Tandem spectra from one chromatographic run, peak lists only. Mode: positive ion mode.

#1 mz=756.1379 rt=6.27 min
627.540(100) 184.074(45) 738.624(17) 341.309(8) 185.082(7) 739.518(7) 269.220(6) 754.432(6) 753.624(4) 264.276(3) 732.541(2)

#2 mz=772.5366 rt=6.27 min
772.539(100) 339.290(32) 385.275(19) 388.258(10) 631.507(6) 336.291(5) 434.266(3) 587.537(3) 508.286(2) 623.506(1) 506.286(1) 629.539(1) 383.254(1) 754.546(1) 337.277(1) 290.284(1) 754.512(1) 390.273(1)

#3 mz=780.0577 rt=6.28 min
721.476(100) 597.481(85) 759.581(47) 758.567(28) 184.074(22) 760.588(19) 575.492(18) 780.062(9) 778.080(8) 146.979(7) 722.544(7) 721.581(6) 465.230(5)

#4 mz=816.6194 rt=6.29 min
758.568(100) 816.614(23) 184.074(13) 631.556(8)

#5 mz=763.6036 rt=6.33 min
763.601(100) 184.074(13) 578.524(12) 623.508(3) 185.076(3) 622.535(2) 577.520(2) 186.080(1) 601.555(1) 622.478(1) 340.291(1)

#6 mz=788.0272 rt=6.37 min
603.533(100) 184.073(33) 185.076(13) 186.078(7) 579.542(3)

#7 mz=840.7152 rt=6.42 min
655.566(100) 699.534(19) 782.571(11) 840.717(4)

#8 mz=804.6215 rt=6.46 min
605.549(100) 746.566(91) 184.073(20) 761.437(3)

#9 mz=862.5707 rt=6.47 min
677.585(100) 764.641(79) 262.049(29) 602.576(22) 184.074(18) 677.524(14) 782.658(12) 782.619(12) 262.251(11) 584.591(11) 731.595(11) 676.586(10) 782.686(8) 731.621(8) 718.575(7) 675.602(7) 620.595(5) 677.536(5) 185.075(5) 676.621(4) 675.629(4) 804.606(3)

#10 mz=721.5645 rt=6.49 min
721.572(100) 524.475(17) 184.073(13) 313.274(6) 542.486(5) 285.243(5) 314.277(5) 286.246(4) 523.479(4) 185.076(3) 580.540(2) 186.079(2) 541.478(2) 578.521(1) 606.539(1) 704.514(1) 719.307(1) 704.544(1) 187.081(1) 125.000(1)

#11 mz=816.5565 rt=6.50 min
816.567(100) 675.534(79) 631.565(65) 758.567(6) 184.073(6)

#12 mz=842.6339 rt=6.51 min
784.582(100) 657.576(28) 184.074(10) 701.544(5) 656.571(2)

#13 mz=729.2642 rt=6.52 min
567.554(100) 549.545(67) 566.552(45) 548.538(40) 184.072(28) 265.268(18) 284.295(9) 547.545(9) 603.547(7) 549.491(7) 535.536(7) 264.267(6) 391.280(6) 340.289(5) 339.290(5) 302.317(5) 390.280(4) 313.261(3) 565.530(2) 536.555(2)

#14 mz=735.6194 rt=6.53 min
184.073(100) 185.076(41) 733.222(9) 125.000(7) 497.340(3) 86.098(3)

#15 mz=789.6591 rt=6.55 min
604.539(100) 731.604(46) 605.548(31) 184.073(11) 603.531(10)

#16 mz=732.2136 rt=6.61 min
184.074(100) 185.076(11) 591.525(7) 590.521(3) 125.000(2)

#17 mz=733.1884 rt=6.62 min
184.073(100) 185.077(21) 186.076(5) 592.527(4) 125.001(3)

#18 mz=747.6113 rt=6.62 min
550.490(100) 184.073(65) 729.600(60) 313.273(50) 314.278(41) 568.500(36) 311.261(30) 312.261(25) 549.489(20) 185.076(13) 567.542(10) 549.528(7) 567.505(7) 547.526(6) 566.537(6) 186.078(5) 606.551(5) 548.532(5) 264.264(4) 730.558(4) 265.272(4) 339.282(3)

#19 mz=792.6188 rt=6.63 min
607.556(100) 651.534(91) 184.073(66) 734.569(54) 606.552(20) 605.545(15) 365.305(6) 526.324(3)

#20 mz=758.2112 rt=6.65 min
184.073(100) 185.077(7) 125.000(2) 740.606(2)

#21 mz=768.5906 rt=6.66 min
768.583(100) 627.534(43) 184.073(16) 760.583(4)

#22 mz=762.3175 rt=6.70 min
184.072(100) 185.075(43) 186.077(18) 760.151(7) 124.999(6) 86.098(3)

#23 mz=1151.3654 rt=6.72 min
782.565(100) 760.585(73) 1151.363(50) 723.496(11) 184.072(8) 599.508(5) 761.583(4) 761.619(3) 783.552(2)

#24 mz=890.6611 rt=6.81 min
792.671(100) 810.679(30) 630.619(25) 264.270(12) 612.607(9) 587.542(6) 872.614(5) 648.630(4)

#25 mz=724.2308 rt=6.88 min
361.273(100) 364.262(58) 583.505(41) 484.278(14) 577.516(13) 279.265(8) 269.225(7) 706.516(6) 266.283(6) 203.175(4) 339.289(4) 681.497(3) 337.269(3) 161.131(3) 330.275(3) 157.109(2) 175.152(2)

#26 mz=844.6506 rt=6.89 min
786.599(100) 659.596(24) 703.563(20) 184.074(11)

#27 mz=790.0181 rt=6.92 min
605.549(100) 184.074(47) 185.078(15) 186.079(12) 610.574(6) 772.622(5) 592.563(4) 604.536(3) 772.653(2)

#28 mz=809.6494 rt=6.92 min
809.646(100) 184.074(30) 750.513(2) 626.515(1) 791.639(1) 125.001(1)

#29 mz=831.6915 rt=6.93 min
831.688(100) 603.535(27) 744.551(22) 184.073(16) 646.580(4) 467.359(3) 813.664(1) 669.661(1) 813.695(1) 651.635(1) 651.668(1) 772.549(1) 814.689(1) 810.600(1) 633.635(1) 787.609(1)

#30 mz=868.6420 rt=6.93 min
810.599(100) 683.594(74) 184.074(11) 727.571(4)

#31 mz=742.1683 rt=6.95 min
601.517(100) 627.526(43) 724.603(30) 562.554(15) 725.507(15) 580.560(14) 683.492(13) 627.556(13) 544.535(13) 184.072(10) 537.547(9) 724.633(9) 278.282(8) 603.534(5) 380.268(4) 296.290(4) 604.535(4) 339.297(4) 683.514(3) 603.513(3) 599.539(3) 265.272(3)

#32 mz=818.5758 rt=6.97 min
633.579(100) 818.578(75) 677.548(54) 760.582(25) 184.073(4)

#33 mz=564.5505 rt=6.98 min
546.524(100) 262.252(63) 528.513(10) 280.262(8) 250.252(5) 264.267(4) 516.511(3)

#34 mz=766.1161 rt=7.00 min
625.520(100) 707.489(32) 603.534(26) 586.549(25) 723.488(23) 184.073(19) 388.293(17) 164.009(14) 723.510(12) 624.526(11) 387.288(10) 604.569(8) 262.259(8) 379.282(6) 389.289(5) 583.497(5) 574.556(5) 561.502(4) 747.560(4)

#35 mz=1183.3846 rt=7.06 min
1183.376(100) 1120.691(54) 1120.364(36) 1173.263(17) 1087.665(15) 993.652(14) 937.106(13) 1173.758(13) 289.152(11) 1087.340(11) 1177.693(11) 1050.183(10) 1178.045(9) 1139.694(7) 887.564(6) 1123.718(6) 614.321(6) 1050.687(6) 1161.599(5) 588.315(5) 803.396(5) 1139.343(4)

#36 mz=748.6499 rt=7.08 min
184.073(100) 551.501(64) 313.274(54) 185.076(40) 569.512(17) 186.078(17) 746.217(5) 125.000(3) 341.304(3) 731.566(2) 285.242(2)

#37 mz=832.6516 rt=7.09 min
774.596(100) 184.072(14) 633.576(3) 647.597(2)

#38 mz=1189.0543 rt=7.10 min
1183.714(100) 1183.380(65) 1120.702(37) 1120.349(22) 1177.711(13) 1178.031(10) 1087.666(8) 1050.188(7) 289.154(7) 1139.353(6) 1123.719(6) 1173.259(5) 887.550(5) 993.663(5) 1124.244(5) 1087.350(5) 1139.702(5) 713.393(5) 937.087(4) 614.332(4) 1050.688(4) 1189.042(4)

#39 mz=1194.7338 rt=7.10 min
1183.715(100) 1183.374(48) 1120.696(22) 1189.389(21) 1184.049(16) 1177.695(14) 1120.359(14) 1189.059(13) 1177.749(9) 1183.421(7) 1014.559(7) 1178.028(6) 1087.675(6) 937.098(6) 259.172(6) 1139.707(5) 1065.621(5) 614.319(5) 1173.752(5) 1087.339(4) 1173.268(4) 993.608(4)

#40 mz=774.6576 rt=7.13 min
577.516(100) 756.622(62) 339.289(55) 313.274(52) 184.074(48) 595.527(32) 594.571(19) 576.560(17) 265.270(6) 593.566(6) 575.555(6) 264.268(5) 612.587(5) 757.575(4) 574.552(3) 592.564(3) 564.561(2)

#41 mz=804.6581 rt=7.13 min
746.604(100) 804.647(34) 184.072(15) 703.542(4) 619.565(4)

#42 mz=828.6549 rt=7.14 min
770.601(100) 810.675(69) 648.622(26) 630.616(19) 184.072(17) 666.628(8) 264.266(8) 632.633(3) 282.280(2) 666.657(2) 252.273(2)

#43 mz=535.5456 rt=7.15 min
265.273(100) 264.269(94) 517.516(27) 283.284(15) 282.281(11) 252.269(9) 505.516(8) 253.272(8) 271.285(3) 270.279(2)

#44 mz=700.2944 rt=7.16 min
559.501(100) 339.287(45) 337.272(44) 462.303(39) 390.270(36) 313.261(32) 388.265(24) 311.267(21) 682.545(16)

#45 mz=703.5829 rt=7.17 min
340.294(100) 339.290(96) 562.527(77) 364.263(58) 365.266(51) 313.275(44) 314.278(40) 391.281(26) 390.277(25) 685.536(12) 463.302(9) 561.524(8) 311.259(7) 312.264(7) 462.297(7) 266.285(6) 279.270(5) 280.273(5) 393.295(4) 267.289(4) 392.291(4) 701.301(4)

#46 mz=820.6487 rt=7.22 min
762.599(100) 184.074(16) 679.558(15) 635.588(3)

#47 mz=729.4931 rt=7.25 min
339.289(100) 588.541(98) 340.293(96) 390.276(93) 391.280(92) 463.301(19) 711.550(18) 462.298(15) 587.538(13) 292.300(7) 293.303(6) 305.284(6) 306.288(6) 727.231(6) 465.318(5) 265.253(5) 570.531(4) 464.313(4) 266.256(4) 308.295(3) 309.298(3) 135.118(3)

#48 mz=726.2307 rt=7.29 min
339.292(100) 585.510(56) 388.257(47) 337.276(44) 683.486(16) 462.285(14) 462.303(13) 390.272(11) 708.530(8) 390.285(8) 579.539(8) 265.249(5) 363.302(5) 305.283(4) 683.526(4) 392.318(3) 335.263(3)

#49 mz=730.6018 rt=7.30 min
589.549(100) 340.293(77) 339.289(54) 341.296(48) 391.280(44) 392.283(29) 390.276(27) 712.548(8) 338.277(8) 588.540(8) 463.300(6) 464.303(5) 587.537(5) 337.274(5) 393.295(4) 462.296(3) 394.299(3) 728.231(3) 293.302(2)

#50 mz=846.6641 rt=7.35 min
788.612(100) 846.659(29) 184.074(11) 661.604(3)

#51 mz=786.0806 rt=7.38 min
184.074(100) 768.631(11) 767.640(6) 767.672(4) 124.998(4) 588.576(3) 605.591(3) 264.268(2) 185.075(2)

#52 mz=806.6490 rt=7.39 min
806.658(100) 626.584(13) 184.073(13) 644.594(4) 264.268(4) 665.586(3) 628.600(2) 262.253(2) 614.585(2) 416.326(1) 185.076(1) 417.327(1) 415.323(1) 391.280(1) 788.636(1) 606.552(1) 607.557(1) 390.273(1)

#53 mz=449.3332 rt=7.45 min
59.064(100) 419.301(24) 419.319(5)

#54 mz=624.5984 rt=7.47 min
624.601(100) 606.581(96) 588.572(30) 264.269(22) 59.064(8) 250.252(7) 252.265(6) 589.508(5) 576.555(4) 606.625(4) 576.581(4) 282.280(4) 576.607(3)

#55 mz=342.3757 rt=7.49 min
342.374(100) 301.138(42) 310.348(12) 282.317(6) 325.232(1)

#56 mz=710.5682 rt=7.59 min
665.459(100) 609.397(36) 365.305(36) 669.467(27) 553.333(26) 552.327(19) 693.543(17) 497.268(16) 675.545(15) 608.397(15) 664.458(14) 496.265(12) 389.300(9) 385.274(8) 607.435(5) 693.613(5) 389.321(4) 311.240(4) 440.212(4) 675.630(4) 495.261(4) 361.276(3)

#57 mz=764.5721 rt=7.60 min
764.570(100) 663.452(77) 607.390(31) 102.129(29) 551.327(19) 495.264(15) 439.202(3) 184.074(2) 101.108(2)

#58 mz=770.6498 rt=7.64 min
752.636(100) 770.643(65) 590.583(43) 264.267(20) 572.572(10) 608.597(6) 250.253(3) 282.277(2) 574.591(2)

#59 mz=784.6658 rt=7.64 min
784.658(100) 622.610(82) 604.598(61) 766.643(5) 264.268(3) 391.315(3) 643.592(3) 390.307(3) 265.274(3) 603.591(3) 282.278(3) 392.313(2) 184.073(2) 586.590(2) 393.306(2) 340.355(2)

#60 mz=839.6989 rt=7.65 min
839.691(100) 184.074(21) 781.594(3) 821.687(2) 781.572(2) 780.594(1) 629.605(1) 780.622(1) 125.003(1) 185.079(1) 659.624(1) 656.622(1) 389.306(1) 659.608(1)

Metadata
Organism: Mus musculus
Sample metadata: strain: C57BL/6; material: dorsal root ganglia; time: 24 weeks of age; treatment: high-fat diet plus streptozotocin
Data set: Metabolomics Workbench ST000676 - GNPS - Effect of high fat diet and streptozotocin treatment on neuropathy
